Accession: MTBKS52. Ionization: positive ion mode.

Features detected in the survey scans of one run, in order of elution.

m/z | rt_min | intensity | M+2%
101.972 | 15.63 | 9.1e0 | -
524.510 | 15.64 | 3.8e1 | -
568.577 | 15.64 | 3.4e1 | -
165.994 | 15.64 | 2.5e1 | -
616.574 | 15.64 | 2.2e1 | -
494.806 | 15.64 | 1.9e1 | -
615.579 | 15.64 | 1.3e1 | -
146.981 | 15.64 | 3.0e1 | -
658.636 | 15.64 | 1.6e1 | -
587.538 | 15.64 | 1.5e1 | -
580.585 | 15.65 | 3.8e1 | -
537.518 | 15.65 | 2.0e1 | -
688.662 | 15.65 | 1.7e1 | -
536.511 | 15.66 | 3.3e1 | -
634.620 | 15.66 | 3.1e1 | -
114.016 | 15.66 | 1.8e1 | -
586.529 | 15.66 | 1.7e1 | -
656.609 | 15.66 | 1.3e1 | -
519.469 | 15.66 | 8.1e0 | -
125.971 | 15.66 | 6.1e0 | -
563.532 | 15.67 | 2.5e1 | -
539.528 | 15.67 | 2.0e1 | -
385.342 | 15.67 | 1.5e1 | -
158.958 | 15.67 | 1.3e1 | -
672.660 | 15.67 | 1.1e1 | -
562.539 | 15.68 | 3.3e1 | -
660.649 | 15.68 | 2.5e1 | -
638.667 | 15.68 | 2.2e1 | -
494.473 | 15.68 | 2.0e1 | -
650.632 | 15.68 | 1.9e1 | -
601.549 | 15.68 | 1.1e1 | -
554.554 | 15.69 | 3.3e1 | -
510.502 | 15.69 | 2.6e1 | -
567.580 | 15.69 | 1.3e1 | -
109.517 | 15.69 | 1.0e1 | -
640.541 | 15.69 | 8.1e0 | -
608.614 | 15.69 | 3.5e1 | -
568.571 | 15.69 | 3.2e1 | -
273.169 | 15.69 | 1.3e1 | -
506.466 | 15.69 | 1.3e1 | -
700.678 | 15.69 | 1.0e1 | -
102.509 | 15.69 | 8.1e0 | -
568.583 | 15.70 | 3.7e1 | -
644.615 | 15.70 | 2.4e1 | -
605.581 | 15.70 | 1.8e1 | -
171.142 | 15.70 | 8.0e0 | -
588.553 | 15.71 | 3.4e1 | -
594.595 | 15.71 | 3.1e1 | -
138.976 | 15.71 | 2.5e1 | -
429.395 | 15.71 | 1.0e1 | -
707.459 | 15.71 | 9.1e0 | -
553.555 | 15.72 | 2.8e1 | -
630.594 | 15.72 | 2.7e1 | -
546.505 | 15.72 | 1.8e1 | -
583.610 | 15.72 | 1.6e1 | -
584.603 | 15.72 | 1.6e1 | -
764.444 | 15.73 | 4.0e1 | -
674.666 | 15.73 | 1.7e1 | -
625.661 | 15.73 | 1.5e1 | -
523.501 | 15.73 | 1.2e1 | -
580.573 | 15.74 | 3.7e1 | -
101.509 | 15.74 | 2.9e1 | -
676.654 | 15.74 | 2.4e1 | -
603.570 | 15.74 | 1.8e1 | -
273.164 | 15.74 | 1.7e1 | -
702.679 | 15.74 | 1.5e1 | -
413.260 | 15.74 | 1.2e1 | -
526.519 | 15.75 | 2.4e1 | -
842.510 | 15.75 | 1.7e1 | -
149.023 | 15.75 | 1.0e1 | -
105.952 | 15.75 | 1.0e1 | -
575.406 | 15.75 | 9.1e0 | -
163.991 | 15.75 | 8.1e0 | -
604.583 | 15.75 | 3.1e1 | -
512.514 | 15.75 | 2.1e1 | -
537.517 | 15.75 | 1.9e1 | -
480.447 | 15.75 | 1.4e1 | -
647.613 | 15.75 | 1.2e1 | -
540.538 | 15.76 | 3.4e1 | -
674.649 | 15.76 | 2.2e1 | -
662.658 | 15.76 | 2.0e1 | -
686.654 | 15.76 | 1.3e1 | -
648.641 | 15.77 | 3.6e1 | -
339.352 | 15.77 | 2.4e1 | -
660.633 | 15.77 | 2.0e1 | -
138.976 | 15.77 | 2.0e1 | -
499.503 | 15.77 | 9.1e0 | -
397.211 | 15.78 | 3.6e1 | -
548.518 | 15.78 | 3.3e1 | -
103.959 | 15.78 | 2.4e1 | -
616.570 | 15.78 | 2.3e1 | -
157.082 | 15.78 | 1.3e1 | -
576.535 | 15.79 | 3.6e1 | -
692.694 | 15.79 | 1.9e1 | -
511.501 | 15.79 | 1.9e1 | -
532.488 | 15.79 | 1.7e1 | -
136.022 | 15.79 | 1.3e1 | -
507.261 | 15.79 | 9.1e0 | -
487.344 | 15.79 | 9.1e0 | -
636.641 | 15.80 | 3.7e1 | -
